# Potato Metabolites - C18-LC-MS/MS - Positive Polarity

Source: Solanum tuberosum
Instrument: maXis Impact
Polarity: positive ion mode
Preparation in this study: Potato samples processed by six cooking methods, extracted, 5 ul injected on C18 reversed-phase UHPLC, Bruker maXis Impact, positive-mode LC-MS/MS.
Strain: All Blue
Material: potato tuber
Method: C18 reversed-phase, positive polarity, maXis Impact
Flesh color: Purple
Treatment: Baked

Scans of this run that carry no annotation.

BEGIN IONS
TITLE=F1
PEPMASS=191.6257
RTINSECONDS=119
77.0402 49
81.0475 51
83.0654 61
86.0980 109
92.0533 49
93.0473 148
95.0611 114
105.0337 49
110.0712 999
111.0738 115
120.0950 50
139.0701 52
156.0770 103
172.0801 51
END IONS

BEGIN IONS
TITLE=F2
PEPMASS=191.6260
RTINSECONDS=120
83.0608 50
93.0454 107
105.0332 113
110.0717 999
111.0734 43
156.0759 134
END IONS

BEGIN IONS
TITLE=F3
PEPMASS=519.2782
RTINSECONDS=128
115.0485 101
121.0644 93
159.0780 115
173.1278 799
177.0860 189
178.0927 116
189.0885 92
201.1221 999
202.0823 112
202.1252 88
254.1468 91
272.1593 380
285.1197 130
301.1465 84
END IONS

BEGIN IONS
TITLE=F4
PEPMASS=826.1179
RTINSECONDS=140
188.0701 378
189.0734 51
205.0968 207
622.0281 999
623.0294 143
END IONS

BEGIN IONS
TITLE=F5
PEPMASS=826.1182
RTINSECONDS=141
188.0705 416
189.0740 46
205.0965 195
622.0286 999
623.0322 116
END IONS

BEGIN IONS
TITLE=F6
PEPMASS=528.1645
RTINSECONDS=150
85.0829 65
103.0593 55
130.0597 59
144.0807 60
146.0624 176
147.0626 60
155.1165 71
159.0900 107
188.0707 999
189.0275 55
189.0730 125
205.1009 101
367.9089 71
379.1024 69
END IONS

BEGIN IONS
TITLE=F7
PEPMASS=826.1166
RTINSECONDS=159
146.0583 47
188.0701 409
188.1619 41
189.0708 144
203.0554 183
205.0970 293
206.0971 68
207.1541 61
622.0264 999
623.0298 127
624.0373 44
644.0096 73
END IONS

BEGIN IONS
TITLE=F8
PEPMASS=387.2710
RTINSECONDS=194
112.0883 266
137.0608 159
183.1489 340
187.1106 186
210.1629 164
225.1699 591
226.1640 184
231.1702 204
271.1738 263
272.1833 186
288.2026 343
289.2054 191
370.2403 328
387.2696 999
END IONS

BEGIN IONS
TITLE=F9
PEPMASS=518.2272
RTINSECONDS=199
169.1316 218
185.0735 845
186.0786 165
197.1290 296
207.0959 315
213.0682 999
214.0735 135
269.0960 111
280.1672 139
385.1982 107
395.1756 115
413.1898 187
414.1854 161
518.2215 144
END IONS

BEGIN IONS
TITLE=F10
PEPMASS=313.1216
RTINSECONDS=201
119.0491 270
128.1237 110
133.0381 119
135.0293 166
136.0770 999
137.0782 136
147.0468 149
150.0772 469
152.0576 249
164.0658 112
167.0803 115
180.0900 432
190.1172 151
265.1057 177
END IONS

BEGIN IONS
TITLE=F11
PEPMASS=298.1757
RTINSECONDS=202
84.0823 288
103.0596 270
104.0580 167
112.0902 113
115.0887 112
120.0811 999
120.1072 133
121.0819 94
129.1023 596
136.0745 126
150.0947 104
151.0883 113
156.0799 104
222.0745 165
END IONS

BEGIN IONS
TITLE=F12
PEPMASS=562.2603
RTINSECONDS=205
163.0384 156
180.0877 999
181.0897 134
234.1150 68
251.1374 165
252.1384 50
312.1311 80
END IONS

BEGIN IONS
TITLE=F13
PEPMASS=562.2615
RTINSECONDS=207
97.0268 137
127.0523 100
163.0382 157
179.0693 83
180.0883 999
181.0905 138
188.0228 83
201.0187 98
220.0758 101
249.1248 104
251.1372 193
312.1302 107
395.9993 94
402.6885 91
END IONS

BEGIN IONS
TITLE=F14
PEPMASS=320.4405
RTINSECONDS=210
84.0460 76
84.0819 219
93.0450 99
110.0712 999
112.0861 115
115.0863 120
129.1018 369
155.0935 150
164.1169 78
181.0613 89
220.1072 80
225.1680 69
237.1330 92
315.2134 85
END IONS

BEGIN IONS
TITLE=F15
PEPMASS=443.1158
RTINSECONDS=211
91.0570 123
97.0260 222
135.0420 155
136.0570 104
137.0668 104
149.0206 227
163.0376 661
164.0435 108
187.1424 127
195.0228 104
202.0801 108
317.0839 390
402.1719 132
443.1164 999
END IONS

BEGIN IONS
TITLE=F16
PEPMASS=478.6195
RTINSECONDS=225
84.0822 158
110.0709 999
129.1008 639
152.0569 144
155.0916 296
157.0968 291
166.0606 242
186.1211 131
211.1452 129
220.1044 155
237.1353 125
266.1220 203
365.1978 119
472.2802 130
END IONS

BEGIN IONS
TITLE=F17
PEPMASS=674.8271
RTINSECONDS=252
136.0752 999
163.0384 229
175.1182 278
202.0812 365
233.0913 665
250.1187 288
261.0872 278
278.1124 711
279.1172 232
354.2122 237
371.2371 395
463.1452 247
480.1727 284
529.3079 214
END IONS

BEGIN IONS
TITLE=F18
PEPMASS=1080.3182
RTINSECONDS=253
163.0385 999
164.0421 111
355.1015 319
356.1034 69
377.0811 72
747.1399 43
END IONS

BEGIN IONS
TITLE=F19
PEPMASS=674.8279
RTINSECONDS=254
129.1011 531
136.0756 926
137.0777 279
163.0391 999
171.1108 354
187.1039 304
202.0834 477
205.1161 270
278.1151 563
317.0591 277
317.1087 359
354.2086 325
391.1655 268
457.2440 384
END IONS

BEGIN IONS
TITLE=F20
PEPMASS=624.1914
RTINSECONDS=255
177.0535 47
477.9883 57
540.0041 150
558.0142 60
622.0286 999
END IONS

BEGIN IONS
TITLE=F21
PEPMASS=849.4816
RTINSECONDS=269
120.0819 340
129.1029 484
136.0746 456
201.1241 408
226.1536 303
276.1713 335
317.0652 260
404.2192 324
604.3412 267
605.3561 249
645.3271 301
703.4165 470
847.7982 292
849.4770 999
END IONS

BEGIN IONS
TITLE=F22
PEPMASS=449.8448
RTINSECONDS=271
110.0726 151
120.0796 181
129.1016 419
136.0748 135
147.1142 133
149.0236 205
187.1441 90
203.0645 134
215.0695 333
226.1542 98
231.0509 100
243.0644 999
244.0680 113
271.0583 569
END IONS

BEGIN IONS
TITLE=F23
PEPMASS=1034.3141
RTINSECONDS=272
147.0452 50
275.0903 72
293.1034 95
401.0864 999
402.0908 290
563.1385 255
564.1422 63
725.1973 70
855.2339 213
856.2311 100
1017.2869 222
1018.2845 108
END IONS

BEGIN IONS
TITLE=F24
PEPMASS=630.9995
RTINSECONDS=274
110.0734 172
129.1021 369
136.0779 208
147.0433 999
148.0484 208
167.0330 656
179.0494 151
183.1496 142
187.1427 148
215.1412 182
244.1300 142
293.1006 198
308.0904 282
317.0643 218
END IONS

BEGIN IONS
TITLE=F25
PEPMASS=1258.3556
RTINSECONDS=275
147.0437 697
167.0332 999
179.0465 229
189.0322 145
209.0432 116
275.0893 165
293.1006 938
294.1050 154
308.0895 839
309.0915 108
315.0623 200
335.0735 263
459.1263 460
600.1847 130
END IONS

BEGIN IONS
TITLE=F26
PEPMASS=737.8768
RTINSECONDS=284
120.0805 66
129.1007 64
147.0409 51
186.1213 55
199.1048 60
213.0863 106
217.1322 68
230.1115 999
231.1118 121
245.1255 93
303.0479 56
317.0682 121
457.2740 58
737.8747 318
END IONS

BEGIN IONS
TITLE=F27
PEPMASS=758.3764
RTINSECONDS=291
175.1177 278
183.1504 409
199.1080 425
211.1436 519
227.1038 999
229.1177 239
303.0500 270
317.0662 759
326.1688 621
340.1885 603
556.3188 429
701.8367 390
702.3368 389
758.3772 871
END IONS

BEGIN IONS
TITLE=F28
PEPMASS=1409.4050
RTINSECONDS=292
317.0655 999
318.0686 180
479.1182 291
480.1211 84
771.2099 327
772.2147 141
773.2178 44
933.2648 635
934.2681 277
935.2698 102
END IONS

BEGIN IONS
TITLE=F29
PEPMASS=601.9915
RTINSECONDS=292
129.1023 537
147.1109 234
159.0746 456
171.1489 999
172.0724 312
199.1442 284
216.0960 574
229.0933 433
260.1953 381
276.1693 240
285.1165 206
330.1411 340
388.2889 219
535.3542 300
END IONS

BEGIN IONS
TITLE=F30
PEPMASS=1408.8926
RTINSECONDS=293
317.0638 999
318.0670 153
479.1145 254
480.1174 60
771.2065 285
772.2097 122
933.2593 482
934.2617 226
935.2662 94
END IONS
